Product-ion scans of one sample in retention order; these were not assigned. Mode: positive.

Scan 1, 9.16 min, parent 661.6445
```
mz[661.6488]=18.0
mz[644.5909]=11.9
mz[643.6541]=4.7
mz[626.6082]=100.0
mz[369.3603]=3.1
mz[360.3509]=7.8
mz[346.3320]=11.9
```

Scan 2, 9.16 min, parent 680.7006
```
mz[680.7009]=51.8
mz[663.4496]=100.0
mz[662.6498]=10.7
mz[645.5599]=3.1
mz[607.3880]=33.3
mz[551.3273]=22.5
mz[495.2642]=22.6
mz[439.1949]=2.2
mz[383.1331]=2.9
mz[369.3496]=8.5
mz[59.0631]=4.8
```

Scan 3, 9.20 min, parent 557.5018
```
mz[557.5060]=100.0
mz[540.5034]=4.3
mz[540.4073]=11.5
mz[540.3033]=13.0
mz[504.3207]=2.8
mz[499.2797]=4.2
mz[497.2764]=3.8
mz[437.1882]=3.9
mz[372.2292]=11.7
mz[371.2299]=3.6
mz[363.2448]=4.1
mz[363.1519]=4.1
mz[196.0327]=3.9
mz[195.0348]=25.6
mz[171.1481]=16.4
mz[143.1238]=3.7
mz[133.0893]=3.8
mz[59.0630]=75.0
```

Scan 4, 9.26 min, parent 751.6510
```
mz[751.6550]=100.0
mz[734.5867]=9.5
mz[734.5358]=4.3
mz[710.4164]=21.3
mz[710.3771]=28.1
mz[221.0439]=0.8
mz[195.0401]=0.7
mz[195.0302]=1.5
mz[59.0622]=9.3
```

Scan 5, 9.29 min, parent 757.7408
```
mz[757.7392]=100.0
mz[714.5949]=1.0
mz[697.5887]=41.6
mz[696.6211]=1.4
mz[416.3097]=1.1
mz[398.2909]=1.0
mz[397.2893]=3.4
mz[369.3459]=1.0
mz[356.2456]=1.8
mz[355.2494]=4.9
mz[341.0114]=1.0
mz[338.2427]=9.9
mz[337.2426]=12.1
mz[195.0327]=1.1
mz[184.0743]=4.2
mz[100.1129]=32.1
mz[83.0898]=0.9
```

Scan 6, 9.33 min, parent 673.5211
```
mz[656.6264]=5.7
mz[638.6153]=100.0
mz[638.5759]=3.8
mz[638.4077]=3.8
mz[578.0461]=2.7
mz[479.3087]=4.9
mz[358.3396]=20.3
```

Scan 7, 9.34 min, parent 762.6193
```
mz[745.6302]=13.8
mz[702.5985]=6.8
mz[680.6198]=100.0
mz[601.5187]=26.4
mz[575.5017]=4.4
mz[573.4893]=37.4
mz[547.4693]=27.4
mz[545.4591]=31.9
mz[521.4496]=3.2
mz[519.4399]=30.8
mz[517.4380]=4.4
mz[517.4195]=7.4
mz[493.4213]=4.2
mz[491.4075]=55.0
mz[489.3889]=4.0
mz[465.3941]=92.7
mz[463.3770]=23.2
mz[184.0746]=9.0
```

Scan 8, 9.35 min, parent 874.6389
```
mz[874.6448]=93.6
mz[857.7278]=2.2
mz[680.6163]=100.0
mz[217.0179]=41.3
```

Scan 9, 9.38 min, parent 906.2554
```
mz[906.2578]=100.0
mz[889.2321]=1.1
mz[651.1506]=1.0
mz[595.4702]=1.2
mz[503.1088]=1.9
mz[489.0496]=0.7
mz[429.0887]=18.1
mz[415.0345]=1.4
mz[400.9850]=1.0
mz[355.0692]=13.6
mz[341.0168]=4.8
mz[295.1025]=1.2
mz[281.0508]=4.1
mz[267.0015]=0.7
mz[221.0841]=3.0
mz[207.0323]=0.9
mz[184.0724]=1.1
mz[147.0646]=0.8
```

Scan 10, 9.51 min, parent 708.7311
```
mz[708.7338]=100.0
mz[691.5874]=5.9
mz[690.6990]=8.9
mz[690.6654]=4.4
mz[673.6409]=4.4
mz[673.6131]=6.1
mz[667.2357]=34.9
mz[663.4557]=11.3
mz[663.4257]=4.6
mz[607.4041]=5.3
mz[551.3239]=11.1
mz[495.2596]=9.6
mz[411.3588]=23.3
mz[370.3496]=11.3
mz[369.3480]=37.4
mz[367.3355]=6.0
mz[295.2379]=5.8
mz[59.0630]=10.8
```

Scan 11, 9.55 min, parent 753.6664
```
mz[753.6647]=100.0
mz[736.6090]=2.9
mz[736.5343]=1.4
mz[508.4510]=7.2
mz[495.4271]=3.5
mz[430.3832]=3.3
mz[369.3426]=3.1
mz[362.2704]=1.0
mz[184.0705]=1.4
mz[177.1160]=2.8
mz[59.0633]=9.6
```

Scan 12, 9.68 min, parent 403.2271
```
mz[403.2264]=42.4
mz[386.3289]=30.2
mz[385.3430]=82.9
mz[385.2612]=41.5
mz[329.1607]=41.8
mz[329.1404]=20.9
mz[273.0950]=44.4
mz[259.1502]=34.0
mz[244.2079]=12.0
mz[213.0738]=39.2
mz[185.0838]=100.0
mz[163.1462]=14.7
mz[157.0182]=23.7
mz[147.1235]=14.0
mz[138.9965]=36.2
mz[129.0220]=56.1
mz[129.0138]=17.4
mz[83.0887]=10.5
```

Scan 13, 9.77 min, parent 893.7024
```
mz[876.7124]=100.0
mz[858.7005]=9.7
mz[622.4879]=32.8
mz[621.4861]=12.7
mz[620.5317]=15.8
mz[600.5018]=38.1
mz[599.5007]=18.2
mz[598.4896]=87.6
mz[597.4852]=40.4
mz[596.4732]=67.5
mz[595.4701]=34.0
mz[594.5130]=7.7
mz[578.5191]=8.1
mz[574.4896]=86.5
mz[573.4858]=51.4
mz[572.4728]=28.3
mz[571.4714]=15.6
mz[337.2713]=10.4
```

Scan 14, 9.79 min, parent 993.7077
```
mz[993.6952]=38.0
mz[976.7485]=3.5
mz[848.6693]=2.9
mz[847.6650]=2.2
mz[821.6597]=2.5
mz[696.4911]=2.5
mz[672.5030]=4.8
mz[648.5025]=13.2
mz[648.4713]=2.2
mz[647.5033]=7.9
mz[195.0360]=100.0
mz[116.9691]=5.1
```

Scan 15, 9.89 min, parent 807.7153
```
mz[807.7110]=100.0
mz[789.7852]=2.9
mz[603.5314]=2.4
mz[577.5338]=1.5
mz[575.5032]=10.8
mz[550.4797]=3.1
mz[549.4859]=8.3
mz[548.4512]=2.0
mz[547.4714]=19.4
mz[536.4689]=1.6
mz[521.4540]=12.8
mz[519.4338]=8.6
mz[509.4530]=2.9
mz[495.4436]=9.7
mz[493.4231]=7.1
mz[185.0834]=1.2
mz[184.0724]=5.6
mz[59.0634]=9.9
```

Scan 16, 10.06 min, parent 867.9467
```
mz[851.7086]=14.1
mz[809.5974]=12.1
mz[623.5271]=12.6
mz[623.5026]=21.9
mz[601.5295]=10.4
mz[601.4992]=16.3
mz[595.4730]=43.4
mz[580.5292]=21.9
mz[579.5209]=14.6
mz[575.5037]=10.2
mz[573.4849]=11.6
mz[571.4711]=16.9
mz[549.4777]=34.1
mz[547.4702]=15.1
mz[535.4575]=18.7
mz[523.4705]=100.0
mz[522.4696]=9.7
mz[509.4499]=16.9
```

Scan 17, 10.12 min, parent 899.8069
```
mz[896.8870]=5.3
mz[882.7530]=100.0
mz[881.7498]=4.0
mz[864.7394]=10.1
mz[628.5269]=3.1
mz[627.5275]=3.2
mz[604.5282]=35.5
mz[603.5255]=48.5
mz[602.5156]=97.3
mz[601.5110]=97.1
mz[600.5031]=79.0
mz[599.4960]=52.4
mz[598.4913]=21.2
mz[597.4844]=5.9
mz[576.5005]=2.7
mz[575.4960]=2.8
mz[263.2357]=3.0
mz[59.0634]=4.4
```

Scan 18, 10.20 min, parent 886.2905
```
mz[886.2932]=100.0
mz[869.7477]=13.6
mz[868.7430]=16.0
mz[613.8929]=32.0
mz[602.5244]=5.1
mz[601.5125]=11.6
mz[600.5062]=24.7
mz[599.5001]=13.1
mz[598.4877]=5.9
mz[591.5224]=6.1
mz[590.5203]=14.0
mz[589.5120]=21.0
mz[588.5023]=43.6
mz[587.5027]=20.3
mz[586.4914]=11.2
mz[582.8384]=5.2
mz[581.8338]=62.5
mz[580.8279]=4.3
```

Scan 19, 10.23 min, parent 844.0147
```
mz[827.7272]=22.4
mz[827.7043]=24.9
mz[826.8180]=59.8
mz[826.7368]=22.4
mz[786.6012]=51.1
mz[785.6420]=21.9
mz[785.5985]=21.9
mz[599.4937]=82.8
mz[577.5231]=100.0
mz[571.4639]=53.9
mz[552.5118]=24.4
mz[549.4910]=61.0
mz[547.4757]=64.9
mz[546.4379]=24.3
mz[545.4486]=30.4
mz[544.5302]=54.6
mz[523.4733]=65.5
mz[311.2538]=18.4
```

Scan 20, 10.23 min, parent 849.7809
```
mz[832.7349]=31.6
mz[814.7286]=5.0
mz[604.5284]=48.2
mz[603.5240]=47.1
mz[602.5220]=18.9
mz[579.5268]=4.5
mz[578.5125]=63.1
mz[577.5101]=73.5
mz[576.5004]=94.6
mz[575.4947]=78.5
mz[574.4898]=35.7
mz[573.4850]=7.2
mz[552.4974]=75.8
mz[551.4943]=100.0
mz[550.4872]=99.8
mz[549.4797]=69.3
mz[548.4740]=32.6
mz[547.4686]=7.3
```

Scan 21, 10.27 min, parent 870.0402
```
mz[853.7198]=18.2
mz[852.7121]=18.2
mz[811.6534]=43.4
mz[625.5194]=14.6
mz[599.5112]=40.1
mz[599.4908]=27.7
mz[597.4960]=21.0
mz[597.4841]=40.1
mz[597.4728]=20.0
mz[575.5078]=75.8
mz[574.5101]=22.5
mz[573.4872]=100.0
mz[571.4774]=28.0
mz[551.4929]=34.4
mz[549.4980]=64.1
mz[537.4782]=22.6
mz[535.4753]=37.9
mz[523.4696]=24.1
```

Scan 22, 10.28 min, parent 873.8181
```
mz[870.9696]=8.3
mz[856.7443]=90.0
mz[838.7361]=16.1
mz[604.5380]=6.3
mz[602.5209]=57.2
mz[601.5194]=36.4
mz[600.5054]=89.8
mz[599.5021]=63.8
mz[578.5214]=40.4
mz[577.5187]=27.1
mz[576.5046]=100.0
mz[575.5013]=79.7
mz[574.4904]=61.9
mz[573.4876]=46.1
mz[313.2748]=4.8
mz[264.2415]=4.2
mz[263.2381]=9.2
mz[261.2222]=5.6
```

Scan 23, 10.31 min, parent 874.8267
```
mz[871.9658]=4.6
mz[857.7477]=76.1
mz[839.7378]=10.2
mz[605.5361]=3.8
mz[603.5248]=32.8
mz[602.5215]=25.8
mz[601.5100]=87.6
mz[600.5059]=71.4
mz[599.5025]=20.3
mz[579.5244]=34.3
mz[578.5217]=32.1
mz[577.5089]=100.0
mz[576.5051]=92.4
mz[575.4971]=73.7
mz[574.4908]=42.0
mz[573.4865]=13.5
mz[263.2357]=4.3
mz[261.2217]=3.4
```

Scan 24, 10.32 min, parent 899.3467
```
mz[882.7612]=47.8
mz[881.7589]=25.4
mz[864.7498]=5.8
mz[863.7480]=2.8
mz[627.5342]=2.7
mz[626.5224]=8.2
mz[625.5186]=9.5
mz[604.5377]=21.7
mz[603.5342]=29.0
mz[602.5209]=60.7
mz[601.5170]=100.0
mz[600.5061]=56.3
mz[599.5020]=91.5
mz[576.5066]=7.0
mz[575.5029]=9.7
mz[339.2899]=4.2
mz[263.2371]=3.9
mz[261.2211]=3.0
```

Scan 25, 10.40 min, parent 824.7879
```
mz[807.7342]=2.8
mz[579.5256]=57.3
mz[578.5227]=42.3
mz[577.5135]=12.0
mz[553.5097]=17.9
mz[552.5042]=18.7
mz[551.4941]=100.0
mz[550.4904]=83.6
mz[549.4867]=24.7
mz[525.4774]=57.9
mz[524.4749]=61.4
mz[523.4703]=22.8
mz[522.4561]=2.3
```

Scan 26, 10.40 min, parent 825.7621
```
mz[825.7636]=100.0
mz[808.7425]=0.7
mz[608.5515]=0.8
mz[580.5265]=11.8
mz[579.5272]=12.7
mz[578.5192]=5.9
mz[577.5150]=1.5
mz[554.5111]=3.2
mz[553.5072]=4.5
mz[552.4980]=19.7
mz[551.4915]=25.9
mz[550.4869]=15.7
mz[549.4858]=2.3
mz[526.4808]=10.8
mz[525.4769]=14.9
mz[524.4772]=10.2
mz[523.4658]=2.8
mz[522.4509]=1.1
```

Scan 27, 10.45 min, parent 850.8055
```
mz[848.0406]=2.1
mz[833.7485]=5.6
mz[605.5406]=14.8
mz[604.5381]=10.2
mz[603.5331]=2.3
mz[579.5258]=33.5
mz[578.5222]=28.4
mz[577.5112]=100.0
mz[576.5071]=81.3
mz[575.5029]=22.0
mz[553.5098]=32.7
mz[552.5061]=31.3
mz[551.4959]=62.2
mz[550.4915]=52.4
mz[549.4865]=17.2
```

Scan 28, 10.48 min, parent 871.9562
```
mz[854.8268]=49.6
mz[854.7438]=27.0
mz[854.7164]=29.3
mz[600.5338]=22.7
mz[600.5082]=11.3
mz[600.4986]=18.3
mz[599.5053]=100.0
mz[577.5137]=11.1
mz[576.4911]=38.9
mz[575.5156]=38.8
mz[574.4999]=25.9
mz[574.4789]=35.9
mz[573.4960]=18.5
mz[573.4762]=18.5
mz[572.5722]=73.8
mz[551.5255]=21.7
mz[537.5019]=10.7
mz[252.2724]=14.7
```

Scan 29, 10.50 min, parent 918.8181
```
mz[918.8171]=11.8
mz[614.8954]=40.5
mz[613.8911]=100.0
mz[612.8850]=8.2
```

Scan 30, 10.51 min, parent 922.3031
```
mz[922.3003]=100.0
mz[634.8651]=0.6
mz[617.9024]=3.4
mz[616.8981]=5.2
mz[615.8968]=4.1
mz[614.8945]=2.7
mz[613.8931]=2.2
mz[612.8809]=0.6
mz[601.5116]=0.6
mz[577.5150]=0.8
```

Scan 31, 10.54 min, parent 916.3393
```
mz[916.3396]=100.0
mz[905.7564]=1.7
mz[614.8948]=1.9
mz[613.8919]=16.4
mz[612.8864]=45.3
mz[611.8798]=49.7
mz[610.8724]=4.0
mz[59.0637]=2.2
```

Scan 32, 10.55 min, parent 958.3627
```
mz[958.3706]=100.0
mz[955.2565]=1.4
mz[941.7562]=1.1
mz[940.8959]=0.7
mz[894.8268]=0.6
mz[675.5214]=1.1
mz[605.5468]=1.3
mz[604.5290]=0.6
mz[601.5050]=1.5
mz[575.5001]=0.7
mz[100.1140]=1.0
mz[59.0637]=5.7
```

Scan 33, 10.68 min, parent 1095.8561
```
mz[1095.8451]=10.9
mz[1060.9139]=8.7
mz[1060.8474]=2.1
mz[1060.7440]=2.7
mz[1030.8411]=14.4
mz[1000.7811]=6.6
mz[931.7571]=2.6
mz[907.7861]=4.2
mz[907.7527]=4.8
mz[903.8110]=3.8
mz[881.7626]=4.4
mz[798.6688]=2.4
mz[645.5427]=2.1
mz[603.5227]=2.6
mz[237.0824]=100.0
mz[195.0356]=16.3
mz[116.9697]=2.1
```

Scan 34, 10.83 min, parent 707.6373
```
mz[707.6459]=100.0
mz[672.4814]=0.8
mz[630.5410]=0.8
mz[369.3557]=12.6
mz[195.0339]=0.9
mz[59.0634]=35.4
```

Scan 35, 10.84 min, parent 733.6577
```
mz[733.6584]=100.0
mz[716.4972]=2.3
mz[673.5651]=2.2
mz[400.2121]=1.3
mz[370.3601]=1.2
mz[369.3694]=1.2
mz[369.3556]=1.2
mz[195.0423]=0.5
mz[185.0807]=2.1
mz[184.0806]=5.3
mz[149.1354]=1.1
mz[59.0632]=21.7
```

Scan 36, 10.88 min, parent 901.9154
```
mz[901.9146]=2.8
mz[884.8745]=18.4
mz[884.8005]=6.2
mz[884.7705]=17.0
mz[628.5392]=6.9
mz[627.5315]=3.0
mz[604.6316]=7.0
mz[604.5369]=54.0
mz[603.5343]=27.5
mz[602.6204]=27.4
mz[602.5214]=100.0
mz[601.5168]=45.7
mz[600.5013]=10.6
mz[599.5034]=3.3
mz[579.5372]=3.0
mz[578.5156]=2.7
mz[252.2676]=2.6
```

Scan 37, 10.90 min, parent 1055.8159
```
mz[1055.8187]=100.0
mz[1038.0015]=7.0
mz[909.7794]=1.7
mz[631.5653]=5.9
mz[607.5573]=5.1
mz[605.5466]=13.0
mz[603.5297]=11.9
mz[577.5299]=2.0
mz[577.5139]=2.7
mz[195.0365]=84.4
mz[116.9690]=3.3
```

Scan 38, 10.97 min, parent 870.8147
```
mz[870.8270]=100.0
mz[853.7514]=1.1
mz[812.6007]=2.5
mz[750.5839]=1.0
mz[599.5082]=4.1
mz[597.4930]=1.1
mz[583.5471]=27.5
mz[582.5429]=45.5
mz[581.5406]=32.6
mz[580.5386]=10.1
mz[579.5366]=3.2
mz[577.5233]=1.0
mz[575.5054]=3.3
mz[573.5000]=3.1
mz[573.4750]=2.1
mz[571.4717]=1.1
```

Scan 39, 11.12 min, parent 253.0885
```
mz[253.0918]=13.0
mz[195.0368]=100.0
mz[152.9876]=2.4
mz[134.9801]=4.5
mz[116.9688]=63.6
mz[88.9373]=2.6
mz[59.0637]=41.1
```

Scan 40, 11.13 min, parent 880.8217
```
mz[880.8253]=100.0
mz[820.5883]=1.0
mz[635.5989]=3.7
mz[621.5756]=2.2
mz[607.5648]=32.9
mz[606.5529]=2.0
mz[598.5031]=0.9
mz[593.5479]=6.9
mz[581.5533]=1.6
mz[581.5230]=1.4
mz[580.5223]=2.0
mz[579.6356]=1.0
mz[579.5337]=42.9
mz[578.5291]=2.4
mz[551.4955]=5.3
mz[523.4650]=1.8
mz[495.4453]=1.4
mz[184.0735]=1.8
```

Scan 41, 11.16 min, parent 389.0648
```
mz[389.0647]=6.7
mz[371.0543]=21.0
mz[195.0364]=100.0
mz[134.9784]=3.7
mz[116.9685]=25.6
```

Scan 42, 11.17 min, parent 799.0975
```
mz[605.0751]=28.0
mz[587.0659]=5.8
mz[553.5248]=2.1
mz[524.4579]=2.0
mz[411.0482]=100.0
mz[393.0547]=2.4
mz[393.0327]=2.7
mz[217.0177]=49.3
```

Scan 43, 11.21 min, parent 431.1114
```
mz[431.1109]=8.9
mz[237.0828]=100.0
mz[195.0356]=65.0
mz[134.9782]=2.6
mz[116.9677]=14.7
```

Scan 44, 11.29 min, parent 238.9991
```
mz[238.9959]=100.0
mz[222.1613]=3.3
mz[209.1058]=9.5
mz[197.0427]=55.6
mz[196.0394]=9.2
mz[195.0320]=27.4
mz[180.9741]=17.6
mz[163.0739]=77.2
mz[137.0949]=10.2
mz[136.9809]=5.1
mz[134.9764]=5.1
mz[133.0843]=5.0
mz[117.9668]=4.7
mz[116.9668]=69.1
mz[105.0355]=35.9
mz[88.9382]=6.2
mz[77.0391]=5.7
mz[59.0508]=13.4
```

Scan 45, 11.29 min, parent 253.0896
```
mz[253.0880]=9.5
mz[195.0360]=100.0
mz[152.9877]=2.0
mz[134.9776]=5.2
mz[116.9678]=67.3
mz[59.0627]=38.4
```

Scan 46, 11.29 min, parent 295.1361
```
mz[295.1343]=4.3
mz[237.0826]=100.0
mz[195.0353]=81.8
mz[152.9875]=2.2
mz[134.9793]=5.2
mz[116.9682]=41.9
```

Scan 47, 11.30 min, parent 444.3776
```
mz[427.3088]=20.9
mz[427.2023]=48.8
mz[384.3347]=13.2
mz[384.2185]=66.1
mz[383.3337]=13.2
mz[250.1708]=26.7
mz[217.0166]=5.0
mz[195.0333]=7.1
mz[59.0640]=100.0
mz[57.0747]=7.6
```

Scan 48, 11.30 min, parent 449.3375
```
mz[449.3343]=100.0
mz[432.3136]=8.4
mz[414.3129]=4.1
mz[413.4343]=4.1
mz[408.1311]=12.2
mz[255.1183]=12.9
mz[255.0766]=9.6
mz[254.9774]=3.2
mz[238.9976]=12.5
mz[197.0396]=5.7
mz[195.0357]=32.3
mz[116.9706]=8.7
mz[59.0627]=43.0
```

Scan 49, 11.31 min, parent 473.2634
```
mz[473.2613]=68.9
mz[456.2465]=3.8
mz[387.0579]=2.6
mz[279.0932]=28.2
mz[237.0827]=100.0
mz[195.0349]=79.1
mz[134.9791]=6.7
mz[116.9676]=21.6
mz[59.0622]=14.8
```

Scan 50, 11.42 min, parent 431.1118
```
mz[431.1155]=9.3
mz[237.0835]=100.0
mz[195.0358]=65.2
mz[134.9780]=3.0
mz[116.9678]=14.3
```

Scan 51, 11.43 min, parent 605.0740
```
mz[605.0744]=11.6
mz[411.0465]=92.5
mz[217.0175]=100.0
```

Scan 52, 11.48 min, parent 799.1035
```
mz[799.0994]=11.9
mz[605.0734]=29.0
mz[587.0596]=3.3
mz[411.0462]=100.0
mz[393.0370]=2.5
mz[217.0176]=44.9
```

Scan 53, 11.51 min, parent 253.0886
```
mz[253.0889]=11.7
mz[195.0360]=100.0
mz[152.9891]=2.5
mz[134.9783]=5.0
mz[116.9680]=66.1
mz[114.9524]=2.3
mz[88.9371]=2.3
mz[59.0630]=42.6
```

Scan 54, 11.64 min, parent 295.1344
```
mz[295.1333]=4.8
mz[237.0827]=100.0
mz[195.0358]=88.7
mz[152.9902]=3.9
mz[134.9766]=6.0
mz[116.9677]=50.3
```

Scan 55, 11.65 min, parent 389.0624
```
mz[389.0667]=6.4
mz[371.0546]=20.6
mz[195.0358]=100.0
mz[152.9881]=2.1
mz[134.9783]=4.2
mz[116.9678]=26.5
```

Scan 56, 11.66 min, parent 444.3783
```
mz[444.3782]=100.0
mz[427.3850]=11.0
mz[427.3664]=11.0
mz[427.3427]=7.3
mz[427.2961]=7.3
mz[409.3542]=67.9
mz[384.2216]=34.6
mz[382.1827]=13.8
mz[347.3104]=34.6
mz[320.1895]=9.5
mz[262.0951]=5.7
mz[250.1789]=37.7
mz[195.0361]=12.3
mz[59.0630]=36.5
```

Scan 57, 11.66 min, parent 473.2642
```
mz[473.2641]=70.8
mz[388.2152]=5.2
mz[388.1930]=6.1
mz[279.0892]=19.6
mz[237.0818]=100.0
mz[217.0149]=3.9
mz[195.0345]=90.3
mz[152.9833]=3.3
mz[134.9760]=5.8
mz[116.9680]=21.3
mz[59.0643]=9.4
```

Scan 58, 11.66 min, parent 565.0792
```
mz[565.0825]=9.6
mz[371.0507]=100.0
mz[329.0076]=11.3
mz[310.9960]=6.1
mz[268.9523]=2.8
mz[195.0336]=21.7
mz[116.9672]=2.2
```

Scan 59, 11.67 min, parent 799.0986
```
mz[799.1053]=13.7
mz[605.0734]=28.9
mz[587.0583]=5.5
mz[411.0437]=100.0
mz[393.0403]=4.2
mz[217.0176]=57.9
```

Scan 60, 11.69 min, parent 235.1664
```
mz[235.1693]=100.0
mz[218.1109]=44.9
mz[217.1105]=3.1
mz[217.0174]=15.0
mz[193.0191]=9.5
mz[179.1069]=12.3
mz[175.0023]=3.0
mz[174.0846]=9.8
mz[173.0794]=4.5
mz[157.0001]=4.4
mz[156.0735]=10.8
mz[155.0687]=2.7
mz[132.9642]=3.1
mz[128.9674]=3.7
mz[114.9553]=3.6
mz[112.0474]=3.7
mz[111.0454]=3.7
mz[57.0725]=6.6
```

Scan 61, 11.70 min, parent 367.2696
```
mz[367.2674]=74.4
mz[350.2195]=100.0
mz[349.2218]=33.9
mz[332.2059]=23.9
mz[314.1972]=49.2
mz[309.0511]=16.0
mz[296.1843]=46.9
mz[285.1791]=17.0
mz[278.1769]=21.9
mz[263.0186]=91.6
mz[239.1599]=18.7
mz[239.0024]=21.8
mz[220.9684]=30.0
mz[202.9716]=24.4
mz[195.0358]=43.7
mz[173.0800]=74.3
mz[116.9670]=17.4
mz[59.0627]=20.5
```

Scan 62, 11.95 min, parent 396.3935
```
mz[396.3964]=41.9
mz[379.3125]=4.3
mz[379.2518]=32.0
mz[379.2154]=37.6
mz[378.1909]=10.5
mz[361.2811]=3.5
mz[361.2171]=3.4
mz[351.2356]=5.2
mz[343.2279]=5.3
mz[325.2203]=9.9
mz[261.1477]=10.4
mz[250.1854]=5.0
mz[249.0758]=6.2
mz[149.0228]=66.6
mz[113.1333]=3.4
mz[101.0605]=25.9
mz[71.0859]=4.9
mz[59.0629]=100.0
```

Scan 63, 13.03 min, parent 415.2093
```
mz[415.2115]=100.0
mz[398.3435]=1.3
mz[397.2879]=2.7
mz[357.1479]=3.0
mz[355.2133]=2.8
mz[355.0222]=3.8
mz[354.9897]=2.5
mz[332.9618]=3.7
mz[311.0239]=2.1
mz[303.0813]=3.9
mz[295.1932]=5.8
mz[232.9839]=2.7
mz[221.1070]=1.7
mz[221.0869]=6.1
mz[217.0187]=2.8
mz[195.0363]=6.3
mz[119.0857]=20.0
mz[59.0625]=1.2
```

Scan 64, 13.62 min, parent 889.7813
```
mz[807.5685]=54.0
mz[804.5469]=53.9
mz[602.5339]=7.8
mz[592.5414]=30.8
mz[590.5244]=100.0
mz[589.5049]=30.7
mz[195.0358]=8.8
mz[59.0645]=37.7
```

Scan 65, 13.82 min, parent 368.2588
```
mz[351.2910]=4.6
mz[351.2380]=100.0
mz[333.2785]=14.2
mz[333.2100]=4.5
mz[307.9802]=14.7
mz[293.2266]=15.4
mz[275.2216]=3.4
mz[217.1414]=3.0
mz[195.0355]=5.1
mz[175.1342]=3.2
mz[159.0993]=2.8
mz[149.0257]=5.2
mz[117.0905]=3.1
mz[102.0950]=3.7
mz[101.0600]=46.5
mz[87.0459]=3.2
mz[59.0634]=4.9
mz[59.0513]=3.1
```

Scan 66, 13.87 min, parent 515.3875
```
mz[515.3830]=100.0
mz[498.4536]=6.6
mz[457.1074]=8.5
mz[455.2196]=14.4
mz[455.0785]=2.2
mz[455.0083]=78.1
mz[454.9637]=4.4
mz[437.2144]=5.1
mz[321.2424]=7.5
mz[321.2113]=3.7
mz[239.0929]=4.8
mz[238.9991]=38.6
mz[237.0827]=28.8
mz[217.0166]=11.5
mz[195.0377]=22.0
mz[116.9717]=2.4
mz[59.0631]=13.5
```

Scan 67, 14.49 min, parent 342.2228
```
mz[342.2266]=100.0
mz[325.3067]=17.5
mz[325.2741]=10.0
mz[325.2224]=15.0
mz[324.2173]=64.9
mz[307.2608]=9.7
mz[306.2054]=9.7
mz[301.1385]=15.2
mz[301.0773]=40.9
mz[267.1965]=21.1
mz[260.0676]=24.6
mz[249.1857]=26.2
mz[195.0355]=59.4
mz[180.9786]=9.9
mz[171.0995]=7.9
mz[123.0826]=8.2
mz[116.9681]=18.0
mz[59.0634]=8.2
```

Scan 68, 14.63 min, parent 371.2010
```
mz[371.2013]=24.6
mz[354.3684]=3.5
mz[354.3359]=2.8
mz[353.0441]=6.2
mz[329.0069]=24.7
mz[310.9961]=27.5
mz[295.0031]=2.0
mz[268.9483]=9.9
mz[268.2639]=5.4
mz[252.9602]=2.1
mz[232.9839]=3.0
mz[195.0360]=100.0
mz[184.8552]=4.0
mz[159.0152]=2.0
mz[134.9790]=4.0
mz[129.0540]=2.4
mz[116.9681]=47.4
mz[59.0631]=21.2
```

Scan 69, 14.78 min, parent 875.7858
```
mz[875.7823]=100.0
mz[858.7720]=1.5
mz[858.7448]=1.8
mz[604.5332]=4.3
mz[604.5029]=0.7
mz[602.5197]=17.7
mz[601.5223]=10.9
mz[578.5235]=13.9
mz[577.5156]=7.8
mz[576.5073]=20.8
mz[575.4990]=8.5
mz[263.2359]=0.6
mz[59.0630]=1.1
```

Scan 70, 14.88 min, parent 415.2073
```
mz[415.2076]=100.0
mz[398.3238]=2.2
mz[398.2421]=3.0
mz[357.1428]=5.1
mz[355.1382]=1.8
mz[354.9372]=3.3
mz[332.9650]=5.4
mz[303.0831]=2.1
mz[295.1936]=6.0
mz[295.0067]=3.6
mz[239.0002]=2.4
mz[234.9144]=2.0
mz[232.9851]=6.8
mz[221.0855]=8.7
mz[217.0143]=5.1
mz[195.0359]=9.6
mz[119.0856]=20.4
mz[116.9691]=2.2
```

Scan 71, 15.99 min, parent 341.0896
```
mz[341.0945]=100.0
mz[300.0280]=1.3
mz[280.9553]=6.7
mz[280.9272]=1.3
mz[259.0653]=55.1
mz[247.0519]=2.0
mz[233.0394]=1.6
mz[229.0391]=3.1
mz[228.0910]=4.9
mz[220.9144]=1.5
mz[203.0677]=1.5
mz[182.0709]=1.4
mz[165.0667]=1.7
mz[152.0622]=2.9
mz[104.9930]=1.8
mz[59.0628]=2.8
```

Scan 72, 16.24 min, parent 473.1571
```
mz[473.1570]=35.1
mz[412.9636]=6.7
mz[279.0936]=22.5
mz[237.0831]=100.0
mz[195.0352]=99.2
mz[134.9778]=4.3
mz[116.9681]=19.5
mz[59.0625]=20.8
```

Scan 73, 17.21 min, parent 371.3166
```
mz[371.3169]=4.5
mz[354.3739]=5.7
mz[354.3453]=2.8
mz[353.0465]=5.4
mz[329.0078]=26.2
mz[310.9936]=27.8
mz[268.9490]=10.9
mz[268.2632]=6.7
mz[252.9531]=3.1
mz[232.9843]=2.5
mz[195.0360]=100.0
mz[184.8561]=4.9
mz[152.9886]=3.2
mz[134.9780]=4.3
mz[129.0558]=2.7
mz[118.9836]=2.6
mz[116.9682]=45.6
mz[59.0633]=25.5
```

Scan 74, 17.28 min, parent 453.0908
```
mz[453.0942]=32.9
mz[332.9653]=3.9
mz[259.0647]=100.0
mz[217.1085]=3.0
mz[217.0182]=24.8
```

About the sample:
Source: Homo sapiens
Study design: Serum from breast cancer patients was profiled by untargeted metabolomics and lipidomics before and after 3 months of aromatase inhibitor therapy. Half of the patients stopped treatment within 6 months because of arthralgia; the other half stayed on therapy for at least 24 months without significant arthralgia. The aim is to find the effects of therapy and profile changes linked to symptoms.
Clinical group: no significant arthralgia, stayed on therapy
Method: positive mode
Time: 3 months
Material: serum
Treatment: aromatase inhibitor therapy
Study: Metabolomics Workbench ST000695 - GNPS - Pilot metabolomics study of aromatase inhibitor associated arthralgias
